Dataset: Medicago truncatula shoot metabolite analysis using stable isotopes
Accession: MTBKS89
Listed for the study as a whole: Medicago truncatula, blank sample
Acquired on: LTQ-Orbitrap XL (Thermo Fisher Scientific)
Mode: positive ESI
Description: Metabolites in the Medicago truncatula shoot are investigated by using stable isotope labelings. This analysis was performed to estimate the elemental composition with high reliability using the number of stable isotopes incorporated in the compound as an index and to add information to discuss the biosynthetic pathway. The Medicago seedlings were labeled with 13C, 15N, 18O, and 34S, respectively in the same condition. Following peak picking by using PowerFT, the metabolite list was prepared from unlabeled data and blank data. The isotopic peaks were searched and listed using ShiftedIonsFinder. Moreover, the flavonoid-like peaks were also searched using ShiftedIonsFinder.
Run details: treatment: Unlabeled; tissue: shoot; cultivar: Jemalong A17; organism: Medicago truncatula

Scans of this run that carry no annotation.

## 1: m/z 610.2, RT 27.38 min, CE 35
547.1: 1.000
592.3: 0.038
299.1: 0.032

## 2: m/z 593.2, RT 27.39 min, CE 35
535.3: 1.000
505.2: 0.447
315.2: 0.252
444.2: 0.241
299.2: 0.194
491.4: 0.135
358.2: 0.130
317.3: 0.123
461.2: 0.112
271.1: 0.083
255.1: 0.033
316.0: 0.032
443.5: 0.028
297.9: 0.026
236.8: 0.022
547.2: 0.021
548.1: 0.020

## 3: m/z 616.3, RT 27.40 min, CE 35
528.2: 1.000
381.2: 0.634
276.1: 0.592
277.1: 0.498
467.0: 0.285
275.4: 0.246
527.6: 0.242
339.0: 0.188
231.2: 0.176
338.0: 0.118
294.1: 0.116
340.0: 0.115
421.9: 0.110
377.1: 0.101
529.2: 0.098
395.0: 0.092
336.1: 0.091
571.1: 0.083
359.1: 0.076
431.4: 0.071
403.7: 0.068
382.2: 0.067
380.5: 0.065
321.2: 0.065
440.0: 0.064
323.1: 0.062
290.0: 0.062
319.2: 0.055

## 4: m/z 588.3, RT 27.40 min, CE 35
394.9: 1.000
359.1: 0.885
377.0: 0.821
315.1: 0.397
570.3: 0.374
249.0: 0.296
341.2: 0.232
500.2: 0.208
231.2: 0.192
350.9: 0.187
544.4: 0.166
276.0: 0.161
569.3: 0.149
237.2: 0.146
275.1: 0.136
543.3: 0.130
368.9: 0.101
317.0: 0.096
213.0: 0.089
463.0: 0.085
277.1: 0.082
255.2: 0.079
247.1: 0.078
376.4: 0.074
481.1: 0.068
333.2: 0.060
442.2: 0.059
526.4: 0.056

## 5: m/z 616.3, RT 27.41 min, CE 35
529.3: 1.000
277.0: 0.413
276.1: 0.380
528.3: 0.274
382.1: 0.262
381.2: 0.241
468.1: 0.232
278.1: 0.211
275.5: 0.172
339.1: 0.138
599.1: 0.136
573.4: 0.130
338.4: 0.124
394.8: 0.096
340.1: 0.086
360.1: 0.073
359.0: 0.067
231.2: 0.066
383.0: 0.066
467.0: 0.064
232.2: 0.058
294.1: 0.056
249.1: 0.055
539.7: 0.054
315.3: 0.052
440.0: 0.052
336.9: 0.047
290.1: 0.046

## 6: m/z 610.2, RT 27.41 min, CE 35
547.1: 1.000
592.2: 0.051
299.2: 0.038

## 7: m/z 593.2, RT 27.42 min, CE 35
535.3: 1.000
505.2: 0.436
315.1: 0.308
444.2: 0.214
299.1: 0.199
491.4: 0.155
358.1: 0.143
317.2: 0.131
461.3: 0.130
271.1: 0.078
255.1: 0.043
547.2: 0.036
548.2: 0.034
316.0: 0.025
298.0: 0.024
443.5: 0.023
300.1: 0.021
272.0: 0.020

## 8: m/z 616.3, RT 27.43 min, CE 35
528.2: 1.000
381.1: 0.682
276.0: 0.618
277.0: 0.469
467.0: 0.311
275.3: 0.202
527.3: 0.193
231.2: 0.183
339.0: 0.156
338.2: 0.144
340.2: 0.120
395.1: 0.107
571.4: 0.102
382.1: 0.101
529.2: 0.099
294.1: 0.098
422.0: 0.093
570.1: 0.089
315.1: 0.088
440.0: 0.075
455.1: 0.068
230.2: 0.066
335.6: 0.065
290.0: 0.062
258.1: 0.057
319.1: 0.055
456.2: 0.055
431.4: 0.052

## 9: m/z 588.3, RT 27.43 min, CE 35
394.9: 1.000
359.1: 0.831
377.1: 0.700
570.2: 0.351
315.1: 0.289
543.1: 0.236
569.2: 0.225
249.1: 0.224
500.1: 0.217
544.3: 0.168
341.2: 0.163
230.9: 0.162
237.1: 0.152
376.5: 0.141
255.1: 0.129
276.1: 0.119
571.1: 0.102
351.2: 0.100
386.2: 0.099
369.1: 0.090
275.1: 0.087
317.0: 0.076
526.2: 0.073
525.2: 0.072
212.9: 0.068
277.1: 0.066
481.1: 0.063
463.1: 0.059

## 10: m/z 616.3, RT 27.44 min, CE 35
529.0: 1.000
277.1: 0.401
276.1: 0.365
382.1: 0.279
381.1: 0.192
278.0: 0.174
539.9: 0.128
599.2: 0.126
468.3: 0.123
231.2: 0.120
275.4: 0.107
334.7: 0.093
573.3: 0.092
360.2: 0.089
294.0: 0.084
571.1: 0.084
338.9: 0.084
257.9: 0.069
336.2: 0.059
232.0: 0.058
422.4: 0.056
449.2: 0.056
467.0: 0.051
395.0: 0.050
295.1: 0.050
572.1: 0.050
527.7: 0.045
377.8: 0.045

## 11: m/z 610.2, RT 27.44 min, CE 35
547.1: 1.000
592.2: 0.046
299.2: 0.032

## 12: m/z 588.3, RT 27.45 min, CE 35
571.3: 1.000
395.0: 0.836
396.1: 0.782
378.1: 0.755
545.2: 0.710
359.2: 0.664
360.1: 0.657
377.0: 0.517
387.3: 0.338
386.2: 0.299
316.1: 0.294
341.1: 0.279
315.1: 0.266
248.9: 0.225
501.4: 0.210
543.2: 0.193
277.0: 0.190
276.1: 0.190
500.7: 0.182
250.0: 0.172
527.3: 0.167
503.2: 0.145
342.2: 0.142
238.2: 0.136
544.4: 0.124
247.1: 0.120
237.2: 0.117
352.1: 0.117
